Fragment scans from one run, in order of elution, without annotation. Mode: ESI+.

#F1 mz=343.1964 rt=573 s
163.075, 999 / 105.033, 274 / 106.036, 190 / 116.901, 78 / 227.161, 75 / 307.193, 69 / 91.051, 63 / 164.080, 60 / 209.139, 57 / 107.967, 54 / 341.266, 48

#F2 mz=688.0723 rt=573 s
685.017, 999 / 685.517, 922 / 686.021, 772 / 173.153, 604 / 231.196, 423 / 298.738, 405 / 233.175, 362 / 269.717, 355 / 686.510, 319 / 356.780, 316 / 115.111, 306 / 255.227, 276 / 117.090, 270 / 272.195, 248

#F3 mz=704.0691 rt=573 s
365.135, 999 / 366.139, 149 / 283.264, 110 / 309.280, 85 / 699.998, 77 / 701.523, 69 / 701.486, 63 / 700.476, 50 / 227.202, 47 / 702.544, 44 / 255.230, 43 / 700.989, 31 / 702.171, 29 / 310.284, 28

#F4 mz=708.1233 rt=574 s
365.136, 999 / 366.140, 246 / 283.263, 131 / 706.474, 75 / 706.616, 75 / 704.497, 63 / 705.003, 53 / 705.600, 47 / 367.144, 36 / 173.151, 35 / 704.621, 29 / 255.231, 28 / 284.270, 23 / 705.514, 23

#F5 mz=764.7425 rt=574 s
283.263, 999 / 762.651, 407 / 307.263, 249 / 284.265, 174 / 213.167, 170 / 308.272, 170 / 762.230, 166 / 281.245, 162 / 337.108, 138 / 545.421, 126 / 309.277, 122 / 727.597, 118 / 245.228, 115 / 256.233, 115

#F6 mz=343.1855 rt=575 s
163.075, 999 / 105.033, 353 / 164.080, 254 / 107.964, 133 / 106.037, 72 / 341.271, 61 / 198.137, 49 / 221.118, 49 / 123.111, 42 / 141.114, 42 / 283.146, 42 / 292.190, 42 / 181.135, 40 / 247.155, 40

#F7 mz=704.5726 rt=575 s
365.136, 999 / 366.140, 157 / 309.276, 122 / 702.627, 87 / 283.268, 62 / 310.280, 52 / 702.512, 51 / 281.247, 48 / 117.094, 45 / 701.510, 43 / 701.000, 39 / 255.229, 38 / 704.569, 38 / 701.561, 29

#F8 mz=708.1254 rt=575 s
365.136, 999 / 366.138, 239 / 706.470, 135 / 706.606, 55 / 367.138, 52 / 704.531, 42 / 704.492, 41 / 706.529, 41 / 705.509, 39 / 706.003, 37 / 705.001, 36 / 227.200, 35 / 281.247, 34 / 269.248, 31

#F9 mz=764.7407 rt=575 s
283.263, 999 / 762.650, 460 / 284.267, 218 / 233.173, 143 / 133.096, 128 / 323.292, 125 / 308.272, 121 / 727.613, 118 / 761.559, 111 / 111.119, 103 / 215.171, 103 / 258.079, 100 / 698.491, 100 / 761.487, 100

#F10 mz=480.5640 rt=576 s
466.380, 999 / 141.113, 838 / 333.178, 518 / 177.120, 500 / 135.119, 446 / 140.095, 446 / 315.286, 446 / 465.435, 446 / 124.110, 428 / 219.095, 428 / 178.097, 410 / 260.936, 410 / 133.089, 393 / 142.116, 393

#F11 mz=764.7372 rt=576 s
283.262, 999 / 762.646, 422 / 307.259, 233 / 284.267, 221 / 351.222, 182 / 175.133, 162 / 762.534, 154 / 747.614, 150 / 308.262, 146 / 365.133, 142 / 281.254, 134 / 309.281, 134 / 323.305, 130 / 267.162, 118

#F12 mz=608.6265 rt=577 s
590.550, 999 / 262.253, 437 / 591.554, 378 / 572.542, 268 / 295.190, 174 / 606.487, 126 / 263.255, 90 / 186.124, 89 / 117.093, 87 / 311.209, 85 / 107.086, 82 / 283.263, 80 / 592.554, 75 / 153.094, 73

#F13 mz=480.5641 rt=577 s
141.113, 999 / 256.261, 534 / 153.092, 397 / 208.812, 342 / 285.275, 328 / 177.109, 315 / 478.457, 315 / 102.090, 301 / 435.376, 301 / 349.841, 287 / 466.514, 287 / 107.964, 274 / 114.092, 274 / 478.403, 274

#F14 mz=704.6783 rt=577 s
365.136, 999 / 309.276, 206 / 366.140, 202 / 281.247, 144 / 173.156, 87 / 702.629, 68 / 701.491, 66 / 105.033, 55 / 702.554, 55 / 231.199, 53 / 310.282, 51 / 219.210, 47 / 701.547, 47 / 191.177, 46

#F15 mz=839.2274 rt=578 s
227.198, 999 / 837.654, 846 / 310.284, 729 / 173.155, 693 / 835.701, 587 / 836.716, 541 / 117.092, 494 / 115.111, 447 / 365.131, 423 / 309.279, 388 / 522.835, 376 / 261.184, 364 / 169.128, 341 / 289.204, 341

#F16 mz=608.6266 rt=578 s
590.551, 999 / 591.555, 420 / 262.252, 314 / 572.541, 247 / 592.555, 192 / 573.541, 169 / 283.263, 152 / 280.262, 109 / 295.187, 109 / 277.180, 101 / 173.152, 85 / 309.281, 83 / 133.108, 78 / 560.539, 72

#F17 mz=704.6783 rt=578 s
365.136, 999 / 281.247, 137 / 309.279, 124 / 366.138, 122 / 702.619, 116 / 310.280, 54 / 141.109, 52 / 231.195, 52 / 163.078, 51 / 702.520, 48 / 280.233, 46 / 243.182, 45 / 295.200, 45 / 301.269, 45

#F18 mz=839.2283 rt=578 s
173.156, 999 / 836.716, 839 / 227.197, 789 / 233.175, 765 / 309.277, 740 / 117.093, 728 / 118.096, 641 / 836.625, 617 / 310.284, 456 / 231.195, 444 / 269.248, 419 / 834.704, 419 / 123.118, 407 / 270.258, 382

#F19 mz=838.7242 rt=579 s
227.202, 999 / 309.278, 733 / 173.151, 643 / 835.701, 621 / 834.705, 405 / 310.283, 350 / 117.093, 333 / 835.622, 244 / 231.198, 227 / 836.715, 227 / 175.131, 222 / 672.428, 216 / 271.256, 205 / 289.255, 200

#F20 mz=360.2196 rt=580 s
163.076, 999 / 105.033, 265 / 164.078, 108 / 106.037, 28 / 165.086, 15 / 273.205, 14 / 123.082, 13 / 358.206, 13 / 102.138, 13 / 207.175, 12 / 105.138, 12 / 164.133, 11 / 126.955, 10 / 358.292, 10

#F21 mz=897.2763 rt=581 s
173.155, 999 / 115.112, 877 / 175.131, 551 / 283.263, 401 / 117.090, 392 / 289.244, 345 / 465.350, 336 / 387.276, 299 / 894.700, 299 / 892.932, 271 / 895.652, 261 / 231.194, 252 / 365.145, 252 / 137.101, 243

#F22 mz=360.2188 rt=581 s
163.076, 999 / 105.033, 301 / 164.079, 138 / 106.038, 45 / 128.118, 19 / 278.180, 16 / 107.034, 16 / 146.928, 16 / 173.131, 15 / 135.039, 14 / 93.921, 14 / 184.147, 14 / 358.251, 14 / 165.084, 13

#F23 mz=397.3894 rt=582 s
395.363, 999 / 395.227, 578 / 108.088, 543 / 196.124, 508 / 379.314, 473 / 107.051, 456 / 169.108, 438 / 147.113, 421 / 158.963, 421 / 115.051, 403 / 195.129, 403 / 242.863, 403 / 137.132, 386 / 211.148, 386

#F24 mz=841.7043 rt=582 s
839.136, 999 / 839.637, 580 / 838.635, 574 / 840.139, 273 / 173.152, 132 / 227.199, 91 / 231.193, 82 / 117.089, 79 / 115.112, 68 / 830.135, 68 / 429.281, 44 / 837.627, 43 / 830.637, 42 / 233.175, 39

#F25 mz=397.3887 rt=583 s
147.056, 999 / 395.364, 999 / 141.109, 960 / 118.076, 922 / 259.243, 884 / 289.157, 884 / 133.105, 845 / 337.101, 845 / 354.228, 807 / 378.339, 807 / 215.180, 769 / 164.148, 730 / 265.173, 730 / 335.301, 730

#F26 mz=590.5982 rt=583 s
255.232, 999 / 256.237, 356 / 227.200, 342 / 283.261, 240 / 574.513, 153 / 284.264, 130 / 199.165, 122 / 228.201, 122 / 395.357, 122 / 573.511, 119 / 390.333, 107 / 573.558, 107 / 241.214, 104 / 337.104, 96

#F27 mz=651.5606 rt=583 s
337.105, 999 / 338.109, 194 / 255.231, 108 / 281.243, 64 / 648.583, 58 / 649.582, 39 / 648.470, 37 / 309.281, 34 / 256.236, 33 / 339.111, 29 / 649.483, 21 / 616.579, 18 / 151.110, 17 / 336.872, 17

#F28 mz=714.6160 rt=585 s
173.153, 999 / 298.740, 781 / 281.250, 772 / 327.755, 732 / 711.561, 702 / 712.548, 653 / 243.185, 613 / 713.034, 534 / 289.233, 465 / 115.107, 445 / 231.195, 425 / 712.589, 405 / 475.296, 386 / 291.221, 376

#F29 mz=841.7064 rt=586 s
839.137, 999 / 838.634, 801 / 839.638, 563 / 840.139, 201 / 115.112, 166 / 173.153, 165 / 231.198, 86 / 233.177, 78 / 117.091, 72 / 289.238, 60 / 227.200, 59 / 232.200, 40 / 175.132, 37 / 405.319, 32

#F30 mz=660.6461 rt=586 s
283.262, 999 / 281.246, 553 / 227.201, 475 / 309.282, 401 / 284.266, 348 / 225.185, 245 / 255.231, 240 / 577.477, 225 / 657.505, 220 / 109.099, 196 / 311.297, 176 / 282.245, 162 / 317.169, 162 / 658.512, 152

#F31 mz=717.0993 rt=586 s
714.036, 999 / 173.153, 552 / 714.541, 491 / 283.262, 433 / 715.038, 358 / 175.129, 250 / 713.538, 244 / 117.091, 239 / 715.539, 239 / 231.196, 203 / 233.177, 169 / 115.110, 161 / 323.256, 161 / 307.261, 155

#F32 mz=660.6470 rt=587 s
281.245, 999 / 283.266, 616 / 309.283, 315 / 282.250, 306 / 577.500, 281 / 255.230, 276 / 227.202, 228 / 658.026, 204 / 658.502, 179 / 644.566, 175 / 213.182, 170 / 195.139, 165 / 377.215, 150 / 225.186, 145

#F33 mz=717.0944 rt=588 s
714.034, 999 / 714.540, 799 / 173.153, 760 / 283.264, 712 / 715.042, 411 / 231.195, 387 / 715.550, 332 / 281.246, 290 / 214.161, 270 / 713.539, 235 / 115.111, 218 / 117.090, 194 / 291.213, 183 / 299.241, 176

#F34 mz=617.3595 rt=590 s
615.534, 999 / 615.477, 922 / 281.248, 871 / 310.282, 769 / 615.567, 769 / 117.089, 717 / 615.419, 666 / 282.264, 640 / 597.548, 640 / 106.031, 615 / 161.135, 615 / 338.103, 615 / 184.215, 564 / 205.116, 564

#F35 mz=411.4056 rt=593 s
109.100, 999 / 275.277, 930 / 409.388, 743 / 121.066, 720 / 163.147, 720 / 111.117, 651 / 135.118, 628 / 162.107, 604 / 257.054, 604 / 117.074, 581 / 243.973, 581 / 107.092, 558 / 183.140, 558 / 122.102, 534

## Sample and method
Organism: Homo sapiens
MS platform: maXis
Study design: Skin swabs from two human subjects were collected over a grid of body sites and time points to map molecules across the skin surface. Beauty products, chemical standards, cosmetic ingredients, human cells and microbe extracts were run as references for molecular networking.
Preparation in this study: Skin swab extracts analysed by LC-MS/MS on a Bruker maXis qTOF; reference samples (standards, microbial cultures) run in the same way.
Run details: material: skin swab
Study: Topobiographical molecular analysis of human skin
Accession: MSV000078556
